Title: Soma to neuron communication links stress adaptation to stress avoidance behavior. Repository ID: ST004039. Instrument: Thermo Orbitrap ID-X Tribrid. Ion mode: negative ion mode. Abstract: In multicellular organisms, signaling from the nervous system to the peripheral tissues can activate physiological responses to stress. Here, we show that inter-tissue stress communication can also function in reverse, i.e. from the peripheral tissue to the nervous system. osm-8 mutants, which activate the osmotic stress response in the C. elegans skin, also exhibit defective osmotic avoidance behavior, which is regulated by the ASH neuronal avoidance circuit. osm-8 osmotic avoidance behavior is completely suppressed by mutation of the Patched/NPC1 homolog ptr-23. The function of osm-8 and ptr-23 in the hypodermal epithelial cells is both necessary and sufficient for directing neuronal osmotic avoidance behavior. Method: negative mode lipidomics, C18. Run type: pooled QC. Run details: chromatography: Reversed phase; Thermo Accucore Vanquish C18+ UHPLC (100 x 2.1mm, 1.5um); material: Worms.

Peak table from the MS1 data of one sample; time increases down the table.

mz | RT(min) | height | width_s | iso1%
968.7006 | 17.71 | 1.8e5 | 6 | -
547.2760 | 17.71 | 5.3e4 | 116 | -
353.1602 | 17.71 | 4.8e4 | 24 | -
824.6165 | 17.73 | 3.7e5 | 8 | 51
737.6292 | 17.73 | 2.1e5 | 6 | 63
732.5909 | 17.73 | 1.2e5 | 6 | -
303.1085 | 17.73 | 8.0e4 | 187 | -
861.7056 | 17.76 | 2.8e5 | 9 | 83
752.6405 | 17.76 | 2.4e5 | 8 | 65
890.8533 | 17.76 | 1.8e5 | 6 | 80
756.5429 | 17.76 | 1.4e5 | 6 | -
531.2810 | 17.76 | 6.7e4 | 56 | -
694.5984 | 17.76 | 6.6e4 | 14 | -
390.1847 | 17.76 | 5.7e4 | 59 | -
355.1395 | 17.76 | 5.6e4 | 84 | -
427.3062 | 17.76 | 4.9e4 | 53 | -
682.5987 | 17.78 | 3.8e5 | 9 | 44
782.6508 | 17.78 | 2.9e5 | 8 | 55
649.5889 | 17.78 | 2.5e5 | 8 | 30
313.0783 | 17.78 | 2.2e5 | 8 | -
766.6558 | 17.78 | 1.8e5 | 8 | -
920.8640 | 17.78 | 1.6e5 | 6 | -
712.6088 | 17.78 | 1.6e5 | 6 | -
740.6407 | 17.78 | 1.2e5 | 6 | -
726.6254 | 17.78 | 1.2e5 | 6 | -
724.6091 | 17.78 | 8.4e4 | 6 | -
766.6180 | 17.78 | 7.6e4 | 8 | -
325.2383 | 17.78 | 6.8e4 | 56 | -
413.2541 | 17.78 | 6.3e4 | 50 | -
367.2851 | 17.78 | 5.6e4 | 44 | -
401.2541 | 17.78 | 5.4e4 | 56 | -
822.6820 | 17.78 | 5.2e4 | 6 | -
443.1920 | 17.78 | 5.1e4 | 61 | -
786.5527 | 17.81 | 1.6e5 | 9 | 60
725.6065 | 17.81 | 7.6e4 | 9 | -
505.2290 | 17.81 | 6.1e4 | 82 | -
561.2915 | 17.81 | 5.7e4 | 41 | -
427.2334 | 17.81 | 5.4e4 | 111 | -
258.1061 | 17.81 | 5.4e4 | 24 | -
267.1601 | 17.81 | 5.2e4 | 26 | -
475.2908 | 17.81 | 5.1e4 | 17 | -
360.1742 | 17.81 | 4.5e4 | 58 | -
918.7241 | 17.83 | 2.2e5 | 6 | -
755.6396 | 17.83 | 1.7e5 | 6 | -
755.5823 | 17.83 | 6.3e4 | 6 | -
545.2602 | 17.83 | 4.8e4 | 18 | -
305.2485 | 17.83 | 4.5e4 | 15 | -
814.6771 | 17.86 | 3.3e5 | 6 | 42
818.5788 | 17.86 | 1.9e5 | 6 | -
968.7008 | 17.88 | 3.2e5 | 6 | 62
744.6355 | 17.88 | 1.6e5 | 6 | -
714.6243 | 17.88 | 1.3e5 | 8 | -
906.7332 | 17.88 | 1.3e5 | 9 | -
842.6716 | 17.88 | 1.1e5 | 6 | -
395.1920 | 17.88 | 8.5e4 | 261 | -
758.6503 | 17.88 | 7.2e4 | 6 | -
955.7086 | 17.88 | 5.2e4 | 9 | -
391.3057 | 17.88 | 4.8e4 | 23 | -
501.2338 | 17.88 | 4.7e4 | 20 | -
667.5515 | 17.91 | 3.1e5 | 9 | -
868.6035 | 17.91 | 2.6e5 | 8 | 51
889.6723 | 17.91 | 2.4e5 | 6 | 65
620.5620 | 17.91 | 1.4e5 | 8 | -
840.6087 | 17.91 | 1.1e5 | 8 | -
722.6301 | 17.91 | 8.1e4 | 11 | -
349.1865 | 17.91 | 5.7e4 | 21 | -
507.2812 | 17.91 | 5.5e4 | 23 | -
515.2860 | 17.91 | 5.3e4 | 21 | -
385.1502 | 17.91 | 4.8e4 | 110 | -
509.2605 | 17.91 | 4.5e4 | 41 | -
687.5565 | 17.93 | 2.4e5 | 6 | 50
519.2445 | 17.93 | 4.5e4 | 26 | -
812.6166 | 17.96 | 1.9e5 | 8 | 62
902.6847 | 17.96 | 1.7e5 | 9 | -
876.6678 | 17.96 | 6.8e4 | 6 | -
487.2183 | 17.96 | 4.6e4 | 21 | -
926.7224 | 17.96 | 4.3e4 | 6 | -
985.7193 | 17.98 | 1.9e5 | 9 | 56
719.5830 | 17.98 | 1.1e5 | 9 | -
906.6924 | 17.98 | 6.2e4 | 6 | 85
419.2647 | 17.98 | 4.6e4 | 24 | -
314.0098 | 17.98 | 4.3e4 | 14 | -
858.7023 | 18.01 | 2.1e5 | 6 | 52
1000.7275 | 18.01 | 1.5e5 | 6 | 56
774.6012 | 18.01 | 1.1e5 | 6 | -
921.6985 | 18.01 | 9.4e4 | 6 | -
438.4393 | 18.01 | 6.1e4 | 6 | -
313.2020 | 18.01 | 5.6e4 | 24 | -
743.5826 | 18.04 | 1.4e5 | 8 | -
369.1552 | 18.04 | 6.1e4 | 53 | -
787.3766 | 18.04 | 5.7e4 | 12 | -
333.1918 | 18.06 | 6.7e4 | 188 | -
688.5807 | 18.09 | 3.4e5 | 8 | -
935.7426 | 18.09 | 1.6e5 | 9 | 62
708.5864 | 18.09 | 9.3e4 | 9 | -
978.7518 | 18.09 | 8.6e4 | 11 | 83
299.0061 | 18.09 | 8.3e4 | 66 | -
391.2883 | 18.09 | 5.1e4 | 17 | -
437.2029 | 18.09 | 4.3e4 | 9 | -
764.6015 | 18.11 | 3.5e5 | 6 | -
796.6666 | 18.11 | 2.1e5 | 6 | -
759.6102 | 18.11 | 1.8e5 | 8 | -
800.5683 | 18.11 | 1.2e5 | 6 | -
369.1916 | 18.11 | 7.7e4 | 131 | -
295.2278 | 18.11 | 6.7e4 | 26 | -
339.1810 | 18.11 | 5.4e4 | 24 | -
346.1586 | 18.11 | 5.4e4 | 20 | -
507.2446 | 18.11 | 4.6e4 | 18 | -
337.2359 | 18.14 | 8.4e4 | 49 | -
309.1706 | 18.14 | 6.9e4 | 20 | -
383.2437 | 18.14 | 4.7e4 | 21 | -
644.5753 | 18.16 | 3.5e5 | 6 | -
608.5974 | 18.16 | 3.4e5 | 6 | -
730.6349 | 18.16 | 3.1e5 | 6 | -
903.6879 | 18.16 | 9.2e4 | 8 | -
602.5517 | 18.16 | 6.8e4 | 6 | -
463.3279 | 18.16 | 6.0e4 | 23 | -
736.6457 | 18.19 | 3.1e5 | 8 | 58
833.6482 | 18.19 | 2.0e5 | 6 | -
882.6192 | 18.19 | 1.9e5 | 6 | 58
892.8687 | 18.19 | 6.5e4 | 6 | -
451.4517 | 18.19 | 5.2e4 | 17 | -
332.1431 | 18.19 | 4.5e4 | 24 | -
770.6059 | 18.21 | 1.7e5 | 6 | 49
1028.7670 | 18.21 | 1.4e5 | 8 | 82
261.1342 | 18.21 | 7.8e4 | 210 | -
313.0783 | 18.24 | 3.7e5 | 5 | -
255.0874 | 18.24 | 1.3e5 | 168 | -
261.0979 | 18.24 | 7.8e4 | 34 | -
311.2591 | 18.24 | 7.2e4 | 107 | -
329.1969 | 18.24 | 7.2e4 | 82 | -
299.2591 | 18.24 | 6.2e4 | 200 | -
559.3125 | 18.24 | 6.0e4 | 29 | -
728.5593 | 18.24 | 5.9e4 | 40 | -
343.2487 | 18.24 | 5.1e4 | 133 | -
447.1869 | 18.24 | 4.8e4 | 27 | -
917.7313 | 18.26 | 3.3e5 | 8 | 70
906.8479 | 18.26 | 3.0e5 | 8 | 72
710.5769 | 18.26 | 2.6e5 | 6 | -
724.6092 | 18.26 | 1.8e5 | 6 | -
875.7200 | 18.26 | 1.3e5 | 6 | -
481.2290 | 18.26 | 7.7e4 | 34 | -
325.2020 | 18.26 | 6.8e4 | 151 | -
289.0305 | 18.26 | 6.8e4 | 26 | -
403.1606 | 18.26 | 6.1e4 | 84 | -
270.2520 | 18.26 | 5.6e4 | 63 | -
350.1606 | 18.26 | 5.6e4 | 26 | -
305.1241 | 18.26 | 5.5e4 | 66 | -
270.2155 | 18.26 | 5.4e4 | 37 | -
466.1925 | 18.26 | 5.3e4 | 15 | -
494.2236 | 18.26 | 5.3e4 | 38 | -
316.9788 | 18.26 | 4.7e4 | 38 | -
796.6668 | 18.29 | 3.9e5 | 6 | 60
726.6240 | 18.29 | 3.3e5 | 9 | 41
800.5687 | 18.29 | 3.0e5 | 6 | -
620.5972 | 18.29 | 3.0e5 | 6 | -
693.6139 | 18.29 | 2.9e5 | 6 | -
714.6522 | 18.29 | 2.5e5 | 6 | -
742.6199 | 18.29 | 2.2e5 | 8 | 51
740.6407 | 18.29 | 2.0e5 | 6 | -
738.6245 | 18.29 | 2.0e5 | 6 | -
810.6822 | 18.29 | 1.9e5 | 8 | -
739.6205 | 18.29 | 1.8e5 | 9 | -
811.6848 | 18.29 | 1.8e5 | 6 | -
874.6348 | 18.29 | 1.6e5 | 6 | -
1339.2044 | 18.29 | 1.3e5 | 6 | -
808.6663 | 18.29 | 1.3e5 | 6 | -
866.7072 | 18.29 | 9.2e4 | 6 | -
383.2072 | 18.29 | 7.5e4 | 18 | -
325.1294 | 18.29 | 6.6e4 | 46 | -
301.2172 | 18.29 | 6.4e4 | 167 | -
469.2290 | 18.29 | 6.3e4 | 30 | -
325.3112 | 18.29 | 5.7e4 | 41 | -
470.1879 | 18.29 | 5.7e4 | 47 | -
371.1348 | 18.29 | 5.1e4 | 17 | -
780.5814 | 18.31 | 2.5e5 | 6 | -
656.5748 | 18.31 | 8.3e4 | 9 | -
289.1657 | 18.31 | 6.2e4 | 108 | -
551.2708 | 18.31 | 5.7e4 | 84 | -
399.2750 | 18.31 | 5.3e4 | 70 | -
824.6605 | 18.34 | 3.4e5 | 9 | 56
271.1551 | 18.34 | 1.0e5 | 212 | -
316.1482 | 18.34 | 4.4e4 | 129 | -
507.2446 | 18.34 | 4.3e4 | 15 | -
842.6172 | 18.37 | 3.9e5 | 6 | -
451.4518 | 18.37 | 2.0e5 | 6 | -
804.6715 | 18.37 | 1.8e5 | 6 | -
796.6286 | 18.37 | 1.4e5 | 6 | -
758.5786 | 18.37 | 8.5e4 | 15 | 50
349.1502 | 18.37 | 6.0e4 | 104 | -
887.7218 | 18.39 | 2.8e5 | 9 | 62
689.5721 | 18.39 | 2.4e5 | 5 | -
708.6147 | 18.39 | 1.6e5 | 6 | -
826.6328 | 18.42 | 1.7e5 | 8 | 47
969.7250 | 18.42 | 4.3e4 | 6 | -
932.7407 | 18.44 | 2.9e5 | 6 | 52
1016.7689 | 18.44 | 8.2e4 | 12 | 66
758.4706 | 18.44 | 7.1e4 | 14 | 118
966.7522 | 18.47 | 1.3e5 | 12 | 71
788.6171 | 18.47 | 7.6e4 | 6 | -
